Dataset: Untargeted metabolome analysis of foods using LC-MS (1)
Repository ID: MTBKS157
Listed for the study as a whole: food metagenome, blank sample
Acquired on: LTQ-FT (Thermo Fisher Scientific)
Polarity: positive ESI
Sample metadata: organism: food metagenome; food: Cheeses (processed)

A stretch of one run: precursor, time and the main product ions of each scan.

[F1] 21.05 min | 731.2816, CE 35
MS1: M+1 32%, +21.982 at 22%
strong (>30%): 598.165 580.243
medium (5-30%): 713.295 599.358 469.311
weak (<5%): 581.375

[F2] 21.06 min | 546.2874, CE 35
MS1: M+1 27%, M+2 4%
strong (>30%): 529.361 528.409
medium (5-30%): 530.420 417.264 400.256 399.274 382.244 381.348 371.300 286.263 269.201 241.216
weak (<5%): 511.374 487.403 340.207 227.071

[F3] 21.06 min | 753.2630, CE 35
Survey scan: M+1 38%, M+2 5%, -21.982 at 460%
strong (>30%): 735.434 638.295 620.318 592.451
medium (5-30%): 736.486 709.482 663.459 576.457 491.220 463.397
weak (<5%): 621.387 602.341 548.315 514.100 509.382 496.434

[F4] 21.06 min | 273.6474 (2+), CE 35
strong (>30%): 399.319 264.598
medium (5-30%): 286.191 261.248 148.037 129.977
weak (<5%): 265.619 250.631

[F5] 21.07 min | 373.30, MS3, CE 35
strong (>30%): 356.205 226.092
medium (5-30%): 355.402 276.197
weak (<5%): 259.110 258.150 198.235

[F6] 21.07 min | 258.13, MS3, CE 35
strong (>30%): 240.183 212.107 128.985
medium (5-30%): 82.987
weak (<5%): 148.024

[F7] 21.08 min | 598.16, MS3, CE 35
strong (>30%): 580.250
medium (5-30%): 451.310
weak (<5%): 554.384 368.160

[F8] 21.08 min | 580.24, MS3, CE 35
strong (>30%): 451.224 368.185
medium (5-30%): 563.386
weak (<5%): 433.509 240.203

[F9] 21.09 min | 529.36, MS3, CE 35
strong (>30%): 511.377 400.054 382.339 269.149 241.184
medium (5-30%): 512.294 483.382 400.684 354.104 270.297 252.004 226.239
weak (<5%): 448.307 364.945 242.169 234.091 206.045

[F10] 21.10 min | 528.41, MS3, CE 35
strong (>30%): 511.306 400.334 399.287 382.386 381.547 269.145 241.210
medium (5-30%): 510.472 500.139 371.295 364.166 354.228 286.250 252.066 226.091
weak (<5%): 398.266 365.385 297.324 251.085

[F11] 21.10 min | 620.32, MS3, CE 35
strong (>30%): 602.283 592.415 576.345 491.251 447.206
medium (5-30%): 603.344 473.306 463.317
weak (<5%): 495.439 492.396 419.215 390.303

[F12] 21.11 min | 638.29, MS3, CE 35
strong (>30%): 621.345 509.337 491.177 465.466 390.306
medium (5-30%): 620.395 594.440 510.281 473.421 463.770 463.033 447.462 419.586 408.174 399.376 381.075 362.601 361.973
weak (<5%): 593.401 592.049

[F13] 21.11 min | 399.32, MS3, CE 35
strong (>30%): 371.285
medium (5-30%): 381.363 286.140
weak (<5%): 382.422

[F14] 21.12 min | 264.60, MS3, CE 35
strong (>30%): 255.610 250.623 129.973
medium (5-30%): 243.203 241.624 148.025 101.914
weak (<5%): 190.981

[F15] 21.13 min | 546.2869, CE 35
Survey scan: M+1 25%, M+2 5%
strong (>30%): 529.366
medium (5-30%): 528.409 417.321 400.374 399.327 382.379 381.442 371.318 286.169 269.088 241.215
weak (<5%): 530.396 511.449

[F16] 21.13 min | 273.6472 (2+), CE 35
strong (>30%): 399.306 264.616
medium (5-30%): 286.235 261.168 147.976 130.053
weak (<5%): 250.569

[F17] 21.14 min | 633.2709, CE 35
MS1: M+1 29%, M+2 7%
strong (>30%): 615.256 487.174 469.192
medium (5-30%): 598.352 459.340 450.941 441.035 423.274 374.159 356.068 260.210 243.099
weak (<5%): 597.337

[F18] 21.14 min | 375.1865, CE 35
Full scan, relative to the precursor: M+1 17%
strong (>30%): 358.143 228.039
medium (5-30%): 357.245 340.212 262.143 211.168

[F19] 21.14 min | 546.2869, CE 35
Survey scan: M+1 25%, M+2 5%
strong (>30%): 529.371
medium (5-30%): 530.400 528.421 417.335 400.302 399.303 382.318 381.276 371.306 286.244 269.078 241.181
weak (<5%): 487.387 418.462 372.339 227.114

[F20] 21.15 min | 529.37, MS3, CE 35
strong (>30%): 382.285 269.109 241.244
medium (5-30%): 512.425 511.406 400.329 383.237 354.072 252.226 226.137
weak (<5%): 399.641 251.443

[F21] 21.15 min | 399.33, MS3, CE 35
strong (>30%): 371.233
medium (5-30%): 382.470 381.301 286.139
weak (<5%): 269.182

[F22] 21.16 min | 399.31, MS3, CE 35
strong (>30%): 371.293
medium (5-30%): 381.213 286.138
weak (<5%): 382.189

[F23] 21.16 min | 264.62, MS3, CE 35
strong (>30%): 250.719 129.948
medium (5-30%): 255.642 243.156 241.616 148.101
weak (<5%): 200.113 191.138 177.022 101.921

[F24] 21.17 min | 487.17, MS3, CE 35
strong (>30%): 469.217
medium (5-30%): 459.297 451.314 450.656 423.295 356.070 243.097 227.146
weak (<5%): 357.998

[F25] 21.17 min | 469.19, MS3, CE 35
strong (>30%): 451.072 423.181 356.112 243.038
medium (5-30%): 440.917
weak (<5%): 225.262

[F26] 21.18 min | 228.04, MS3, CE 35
strong (>30%): 211.146 86.008
medium (5-30%): 210.486 200.117

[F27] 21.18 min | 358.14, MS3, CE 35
strong (>30%): 340.133
medium (5-30%): 341.105 330.222 312.271 229.001

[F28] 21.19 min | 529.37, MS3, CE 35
strong (>30%): 511.337 400.299 382.209 269.099 241.116
medium (5-30%): 512.410 483.445 383.372 354.318 251.950
weak (<5%): 401.340 287.309 270.144 242.216 226.218

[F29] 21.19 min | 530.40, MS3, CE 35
strong (>30%): 512.487 383.317 270.226 269.141 242.169 241.196
medium (5-30%): 401.528 400.918 382.325 355.268 253.236 252.058
weak (<5%): 354.138 226.017

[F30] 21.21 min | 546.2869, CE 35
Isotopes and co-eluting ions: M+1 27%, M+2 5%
strong (>30%): 529.390 528.627 417.425 399.281
medium (5-30%): 530.486 511.417 382.272 381.266 371.244 286.310 269.207 241.208
weak (<5%): 527.523 487.353 400.337

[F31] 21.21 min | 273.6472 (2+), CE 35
strong (>30%): 399.369 264.625
medium (5-30%): 286.194 261.246 148.027 130.036
weak (<5%): 250.624

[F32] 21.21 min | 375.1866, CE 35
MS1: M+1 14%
strong (>30%): 358.162 227.996
medium (5-30%): 357.165 340.234 262.117 211.023

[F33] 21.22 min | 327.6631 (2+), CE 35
strong (>30%): 318.686
medium (5-30%): 310.001
weak (<5%): 419.383

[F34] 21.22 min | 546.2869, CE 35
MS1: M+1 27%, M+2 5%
strong (>30%): 530.380 529.403
medium (5-30%): 528.481 418.448 417.326 400.332 399.312 382.279 381.296 371.306 286.169 269.223 241.203
weak (<5%): 511.371 372.242

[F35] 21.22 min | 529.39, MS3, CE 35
strong (>30%): 400.329 382.280 269.175 241.089
medium (5-30%): 511.368 483.399 354.260 252.188
weak (<5%): 512.363 226.030

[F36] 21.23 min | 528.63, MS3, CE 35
strong (>30%): 511.343 400.394 399.361 382.299 269.132 241.138
medium (5-30%): 381.318 371.439 354.314 252.264

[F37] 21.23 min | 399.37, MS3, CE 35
strong (>30%): 371.359
medium (5-30%): 381.279 286.233
weak (<5%): 382.281

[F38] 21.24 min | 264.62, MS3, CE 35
strong (>30%): 255.592 129.979
medium (5-30%): 250.598 243.176 148.163
weak (<5%): 256.220 185.827 102.026 83.838

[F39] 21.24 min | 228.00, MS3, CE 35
strong (>30%): 211.161 85.979
medium (5-30%): 210.399 200.118
weak (<5%): 183.139

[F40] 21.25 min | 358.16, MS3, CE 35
strong (>30%): 340.147
medium (5-30%): 330.217 312.152 228.960
weak (<5%): 341.218 245.181
